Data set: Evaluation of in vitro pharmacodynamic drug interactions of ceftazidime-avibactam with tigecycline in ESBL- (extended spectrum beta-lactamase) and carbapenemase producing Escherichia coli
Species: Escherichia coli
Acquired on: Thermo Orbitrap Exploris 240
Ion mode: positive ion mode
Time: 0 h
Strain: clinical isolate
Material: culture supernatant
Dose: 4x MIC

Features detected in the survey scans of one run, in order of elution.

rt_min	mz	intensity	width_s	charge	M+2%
0.04	72.0806	2.4e6	13	-	-
0.04	76.0391	8.6e5	9	-	-
0.06	132.1017	6.9e6	6	-	-
0.06	118.0861	3.4e6	6	-	-
0.06	60.0443	1.2e6	11	-	-
0.09	106.0497	9.5e5	7	-	-
0.10	118.0861	3.3e6	5	-	-
0.16	74.0599	8.8e5	13	-	-
0.16	106.0497	8.4e5	6	-	-
0.21	76.0391	7.9e5	5	-	-
0.21	100.0756	7.4e5	19	-	-
0.26	60.0443	1.1e6	9	-	-
0.26	106.0497	9.1e5	6	-	-
0.27	90.0548	3.5e6	8	-	-
0.29	166.0861	5.4e6	7	-	-
0.29	72.0806	2.3e6	15	-	-
0.29	74.0599	8.5e5	15	-	-
0.30	120.0654	2.9e6	6	-	-
0.30	130.0497	1.2e6	8	-	-
0.32	86.0963	3.5e6	8	-	-
0.32	106.0497	8.6e5	7	-	-
0.32	76.0392	8.3e5	8	-	-
0.33	132.1018	7.1e6	7	-	-
0.36	166.0861	5.3e6	6	-	-
0.38	86.0963	3.4e6	6	-	-
0.39	120.0654	2.8e6	5	-	-
0.39	76.0392	8.6e5	6	-	-
0.41	60.0443	1.1e6	9	-	-
0.46	166.0861	5.1e6	4	-	-
0.46	106.0497	9.3e5	5	-	-
0.49	86.0963	3.4e6	9	-	-
0.49	60.0443	1.1e6	5	-	-
0.50	120.0653	2.9e6	14	-	-
0.50	100.0755	7.8e5	7	-	-
0.53	106.0497	9.2e5	6	-	-
0.53	76.0391	9.1e5	7	-	-
0.58	118.0861	3.1e6	8	-	-
0.63	132.0653	2.8e6	13	-	-
0.64	86.0963	3.4e6	14	-	-
0.64	60.0443	1.3e6	5	-	-
0.69	708.5102	2.6e6	6	1	11
0.70	530.3469	1.1e6	4	1	-
0.70	685.4342	8.6e5	7	-	-
0.70	778.5154	6.4e5	7	1	-
0.70	654.3308	6.2e5	6	1	-
0.72	485.2892	5.4e6	5	1	10
0.72	228.1956	4.7e6	9	1	-
0.72	502.3158	4.2e6	5	1	-
0.72	226.1800	3.2e6	9	1	-
0.72	512.4152	2.0e6	6	1	-
0.72	468.3890	2.0e6	6	1	-
0.72	556.4412	1.8e6	6	1	-
0.72	406.2433	1.4e6	5	1	-
0.72	244.1905	1.4e6	9	1	-
0.72	600.4672	1.3e6	5	1	-
0.72	380.3368	1.1e6	6	1	-
0.72	644.4933	1.0e6	6	1	-
0.72	209.1534	9.3e5	7	-	-
0.72	438.3785	9.0e5	6	1	-
0.72	482.4047	8.7e5	6	1	-
0.72	422.2535	8.5e5	6	-	-
0.72	363.3103	8.4e5	6	1	-
0.72	336.3257	8.4e5	6	1	-
0.72	526.4308	7.9e5	6	1	-
0.72	570.4568	7.9e5	5	1	-
0.72	418.2432	7.5e5	5	-	-
0.72	405.2266	7.3e5	4	-	-
0.72	452.3941	7.3e5	6	1	-
0.72	496.4203	7.2e5	6	1	-
0.72	688.5193	7.1e5	5	1	-
0.72	506.2954	6.6e5	4	-	-
0.72	173.1323	6.4e5	6	-	-
0.72	191.1429	6.4e5	7	-	-
0.72	614.4829	6.0e5	6	-	-
0.72	507.2710	6.0e5	4	1	-
0.73	338.3414	5.7e6	8	1	3
0.73	424.3630	1.9e6	6	1	-
0.73	504.3230	1.3e6	7	1	-
0.73	318.2399	8.7e5	4	-	-
0.73	475.2969	8.0e5	7	1	-
0.73	269.1382	7.8e5	6	-	-
0.75	415.2112	7.4e6	6	1	-
0.75	536.1648	3.7e6	7	1	26
0.75	432.2377	2.5e6	6	1	-
0.76	326.3778	6.3e6	6	1	-
0.76	268.2269	3.9e6	6	1	-
0.76	280.2632	3.4e6	6	1	-
0.76	312.2530	2.5e6	6	1	14
0.76	314.2687	2.0e6	6	1	-
0.76	334.2349	9.6e5	6	1	-
0.76	336.2505	8.8e5	6	-	-
0.76	308.2218	8.8e5	6	-	-
0.76	338.2662	6.8e5	5	-	-
0.78	387.1928	5.2e6	6	1	-
0.78	294.2424	4.3e6	6	1	-
0.78	298.2737	2.7e6	6	1	-
0.78	313.2483	2.5e6	5	1	-
0.78	292.2269	2.1e6	6	1	-
0.78	310.2374	1.9e6	6	-	-
0.78	316.2843	1.7e6	5	1	-
0.78	472.3014	1.4e6	5	1	-
0.78	252.2320	1.2e6	6	-	-
0.78	494.2831	6.7e5	6	-	-
0.78	279.2316	6.7e5	7	-	-
0.78	350.2298	6.3e5	6	-	-
0.79	299.2326	3.3e6	5	1	-
0.79	333.2170	2.2e6	4	1	-
0.79	347.2326	2.1e6	5	1	-
0.79	278.2476	1.5e6	5	-	-
0.79	373.2331	1.4e6	4	-	-
0.79	130.0497	1.3e6	15	-	-
0.79	380.2540	8.9e5	4	-	-
0.79	418.2698	7.8e5	5	-	-
0.79	384.2855	7.7e5	5	-	-
0.79	343.2224	6.5e5	5	-	-
0.79	309.2268	6.5e5	4	-	-
0.79	396.2853	6.0e5	4	-	-
0.81	340.2228	7.6e6	4	1	8
0.81	304.2995	7.3e6	6	1	-
0.81	359.2174	3.6e6	4	-	-
0.81	327.1911	2.4e6	4	-	-
0.81	341.2068	1.5e6	4	-	-
0.81	200.1643	1.2e6	5	-	-
0.81	341.2431	1.1e6	5	-	-
0.81	330.2636	1.1e6	4	-	-
0.81	344.2428	1.1e6	5	-	-
0.81	328.2479	1.1e6	5	-	-
0.81	270.2425	9.4e5	6	-	-
0.81	315.1911	7.2e5	5	-	-
0.81	172.1330	6.3e5	6	-	-
0.82	356.2541	6.8e6	3	-	-
0.82	305.1856	4.6e6	3	1	-
0.82	453.3067	4.3e6	4	-	-
0.82	354.2383	4.2e6	5	1	-
0.82	297.2169	3.8e6	3	-	-
0.82	325.1755	3.1e6	4	-	-
0.82	158.1173	3.0e6	6	-	-
0.82	261.1595	2.4e6	4	-	-
0.82	331.2009	2.2e6	4	-	-
0.82	358.3676	2.2e6	3	-	-
0.82	181.1333	1.6e6	4	-	-
0.82	301.2119	1.6e6	3	-	-
0.82	402.2382	1.5e6	4	-	-
0.82	420.2489	1.5e6	4	-	-
0.82	352.2227	1.0e6	4	-	-
0.82	398.2282	9.7e5	4	-	-
0.82	397.2107	8.2e5	5	-	-
0.82	494.5652	6.3e5	9	-	-
0.82	412.2438	6.0e5	4	-	-
0.84	491.2858	7.1e6	4	1	-
0.84	471.2445	6.9e6	3	-	-
0.84	539.3180	6.7e6	3	-	-
0.84	489.3065	5.2e6	3	-	-
0.84	213.1595	4.6e6	4	1	-
0.84	392.2540	4.4e6	5	-	-
0.84	482.2968	3.5e6	3	-	-
0.84	459.2598	3.5e6	7	1	-
0.84	358.2696	3.3e6	4	-	-
0.84	473.2964	3.0e6	3	-	-
0.84	385.1967	2.7e6	3	-	-
0.84	657.3961	2.4e6	3	-	-
0.84	505.3013	2.2e6	3	-	-
0.84	473.2754	2.0e6	4	-	-
0.84	558.3273	1.8e6	4	-	-
0.84	344.2175	1.6e6	7	-	-
0.84	324.1915	1.5e6	12	-	-
0.84	386.2283	1.3e6	4	-	-
0.84	291.1700	1.2e6	14	-	-
0.84	552.3745	1.2e6	6	-	-
0.84	287.1962	1.1e6	6	-	-
0.84	358.2332	9.7e5	4	-	-
0.84	425.2757	8.7e5	4	-	-
0.84	402.2230	8.5e5	5	-	-
0.84	417.2164	7.1e5	6	-	-
0.86	257.1857	3.8e6	11	-	-
0.86	371.1809	3.6e6	4	-	-
0.86	399.2598	3.0e6	4	1	-
0.86	423.2598	1.6e6	7	-	-
0.86	498.3026	1.4e6	4	-	-
0.86	553.3324	1.2e6	4	-	-
0.86	553.8004	1.1e6	6	-	-
0.86	390.2020	8.5e5	10	-	-
0.86	442.2655	8.5e5	4	-	-
0.86	600.3958	6.9e5	13	-	-
0.86	499.2756	6.6e5	3	-	-
0.87	369.1652	2.5e6	6	1	-
0.87	429.2703	1.3e6	8	1	-
0.89	303.2136	1.3e6	6	-	-
0.89	527.2818	1.1e6	11	-	-
0.89	403.1494	8.8e5	9	-	-
0.89	586.2861	8.7e5	7	-	-
0.89	376.2549	8.5e5	6	-	-
0.92	332.2176	4.6e6	20	-	-
0.92	191.1541	3.3e6	11	1	-
0.92	497.2711	2.6e6	9	-	-
0.92	463.2885	2.5e6	10	1	-
0.92	374.2282	1.9e6	17	-	-
0.92	411.2598	1.7e6	12	1	-
0.92	479.2625	1.3e6	9	1	-
0.92	364.1838	1.1e6	8	-	-
